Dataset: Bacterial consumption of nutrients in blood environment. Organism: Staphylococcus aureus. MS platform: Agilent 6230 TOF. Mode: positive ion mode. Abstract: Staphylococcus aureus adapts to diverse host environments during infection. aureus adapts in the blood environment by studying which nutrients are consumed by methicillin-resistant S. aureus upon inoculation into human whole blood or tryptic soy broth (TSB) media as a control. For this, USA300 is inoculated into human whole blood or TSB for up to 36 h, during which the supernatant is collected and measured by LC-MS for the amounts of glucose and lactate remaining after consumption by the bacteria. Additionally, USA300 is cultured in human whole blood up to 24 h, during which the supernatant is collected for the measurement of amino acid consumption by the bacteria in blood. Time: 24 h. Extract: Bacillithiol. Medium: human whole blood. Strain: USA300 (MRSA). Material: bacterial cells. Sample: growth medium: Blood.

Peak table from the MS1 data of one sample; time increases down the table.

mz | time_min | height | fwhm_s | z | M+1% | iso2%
232.152 | 22.69 | 9.3e3 | 11 | - | - | -
232.103 | 22.70 | 1.6e4 | 4 | - | - | -
176.043 | 22.70 | 1.1e4 | 34 | - | - | -
248.085 | 22.72 | 1.4e4 | 13 | - | - | -
182.097 | 22.74 | 2.1e4 | 35 | - | - | -
212.105 | 22.74 | 9.5e3 | 18 | - | - | -
266.120 | 22.74 | 9.5e3 | 14 | - | - | -
362.984 | 22.74 | 8.0e3 | 25 | - | - | -
264.119 | 22.74 | 7.9e3 | 8 | - | - | -
76.035 | 22.77 | 2.3e4 | 125 | - | - | -
337.056 | 22.79 | 1.2e4 | 26 | - | - | -
161.131 | 22.82 | 2.1e4 | 590 | - | - | -
205.061 | 22.82 | 2.1e4 | 68 | - | - | -
307.131 | 22.82 | 1.5e4 | 10 | - | - | -
262.103 | 22.82 | 1.4e4 | 26 | - | - | -
142.068 | 22.84 | 1.2e4 | 24 | - | - | -
277.134 | 22.85 | 1.8e4 | 65 | - | - | -
352.956 | 22.85 | 1.1e4 | 30 | - | - | -
318.167 | 22.87 | 8.5e3 | 15 | - | - | -
232.108 | 22.88 | 1.6e4 | 15 | - | - | -
270.118 | 22.88 | 1.4e4 | 34 | - | - | -
280.166 | 22.88 | 1.4e4 | 10 | - | - | -
159.074 | 22.88 | 9.1e3 | 15 | - | - | -
248.090 | 22.90 | 1.4e4 | 22 | - | - | -
189.064 | 22.90 | 9.4e3 | 84 | - | - | -
224.097 | 22.93 | 2.2e4 | 37 | - | - | -
281.143 | 22.93 | 1.7e4 | 25 | - | - | -
280.161 | 22.93 | 1.5e4 | 47 | - | - | -
248.155 | 22.93 | 9.9e3 | 39 | - | - | -
175.030 | 22.93 | 8.9e3 | 5 | - | - | -
199.083 | 22.95 | 1.2e4 | 16 | - | - | -
319.143 | 22.95 | 1.0e4 | 31 | - | - | -
115.079 | 22.97 | 1.4e4 | 10 | - | - | -
92.067 | 23.02 | 1.7e4 | 73 | - | - | -
200.034 | 23.02 | 1.6e4 | 9 | - | - | -
362.979 | 23.02 | 8.5e3 | 19 | - | - | -
256.117 | 23.02 | 8.3e3 | 6 | - | - | -
199.016 | 23.03 | 2.9e4 | 8 | - | - | -
232.102 | 23.03 | 1.6e4 | 5 | - | - | -
182.097 | 23.07 | 2.1e4 | 18 | - | - | -
199.084 | 23.07 | 1.3e4 | 18 | - | - | -
113.049 | 23.07 | 1.0e4 | 30 | - | - | -
76.037 | 23.10 | 2.1e4 | 16 | - | - | -
195.100 | 23.12 | 3.9e4 | 11 | - | - | -
159.013 | 23.13 | 1.6e4 | 8 | - | - | -
313.160 | 23.13 | 1.6e4 | 264 | - | - | -
337.168 | 23.13 | 8.8e3 | 100 | - | - | -
241.104 | 23.15 | 4.3e4 | 24 | - | - | -
154.075 | 23.15 | 8.2e3 | 21 | - | - | -
161.126 | 23.17 | 1.8e4 | 14 | - | - | -
276.993 | 23.17 | 9.3e3 | 53 | - | - | -
246.078 | 23.18 | 2.4e4 | 26 | - | - | -
232.106 | 23.18 | 1.7e4 | 16 | - | - | -
132.081 | 23.20 | 3.0e4 | 29 | - | - | -
297.157 | 23.20 | 1.8e4 | 34 | - | - | -
337.055 | 23.20 | 1.3e4 | 13 | - | - | -
104.059 | 23.20 | 1.0e4 | 77 | - | - | -
276.090 | 23.20 | 8.8e3 | 17 | - | - | -
337.048 | 23.22 | 1.1e4 | 10 | - | - | -
278.212 | 23.23 | 1.8e4 | 55 | - | - | -
278.149 | 23.23 | 1.2e4 | 18 | - | - | -
273.086 | 23.23 | 1.1e4 | 11 | - | - | -
241.106 | 23.25 | 4.4e4 | 12 | - | - | -
262.101 | 23.25 | 1.5e4 | 26 | - | - | -
362.979 | 23.25 | 8.5e3 | 9 | - | - | -
147.007 | 23.25 | 7.9e3 | 8 | - | - | -
229.056 | 23.27 | 1.8e4 | 19 | - | - | -
369.197 | 23.27 | 1.1e4 | 137 | - | - | -
276.155 | 23.28 | 8.2e3 | 28 | - | - | -
281.149 | 23.30 | 1.5e4 | 7 | - | - | -
182.100 | 23.32 | 2.3e4 | 11 | - | - | -
285.112 | 23.32 | 1.6e4 | 12 | - | - | -
276.990 | 23.32 | 8.6e3 | 12 | - | - | -
280.162 | 23.35 | 1.3e4 | 17 | - | - | -
248.158 | 23.35 | 1.0e4 | 25 | - | - | -
290.128 | 23.35 | 7.9e3 | 13 | - | - | -
277.135 | 23.37 | 1.8e4 | 20 | - | - | -
278.194 | 23.37 | 1.7e4 | 13 | - | - | -
232.102 | 23.38 | 1.7e4 | 13 | - | - | -
204.126 | 23.38 | 8.2e3 | 7 | - | - | -
322.185 | 23.40 | 1.6e4 | 8 | - | - | -
296.159 | 23.42 | 1.3e4 | 125 | - | - | -
351.177 | 23.42 | 1.3e4 | 52 | - | - | -
257.130 | 23.42 | 1.3e4 | 12 | - | - | -
273.082 | 23.42 | 1.2e4 | 13 | - | - | -
216.087 | 23.42 | 1.0e4 | 33 | - | - | -
212.105 | 23.42 | 9.6e3 | 21 | - | - | -
182.095 | 23.43 | 2.2e4 | 19 | - | - | -
170.074 | 23.43 | 1.7e4 | 54 | - | - | -
272.100 | 23.43 | 1.2e4 | 47 | - | - | -
337.051 | 23.43 | 1.2e4 | 13 | - | - | -
199.127 | 23.43 | 1.0e4 | 52 | - | - | -
175.092 | 23.43 | 9.3e3 | 18 | - | - | -
292.148 | 23.43 | 8.9e3 | 24 | - | - | -
256.121 | 23.45 | 9.1e3 | 30 | - | - | -
159.074 | 23.45 | 8.4e3 | 5 | - | - | -
321.148 | 23.45 | 8.3e3 | 8 | - | - | -
318.168 | 23.45 | 8.0e3 | 37 | - | - | -
175.032 | 23.47 | 9.6e3 | 20 | - | - | -
154.072 | 23.47 | 8.9e3 | 22 | - | - | -
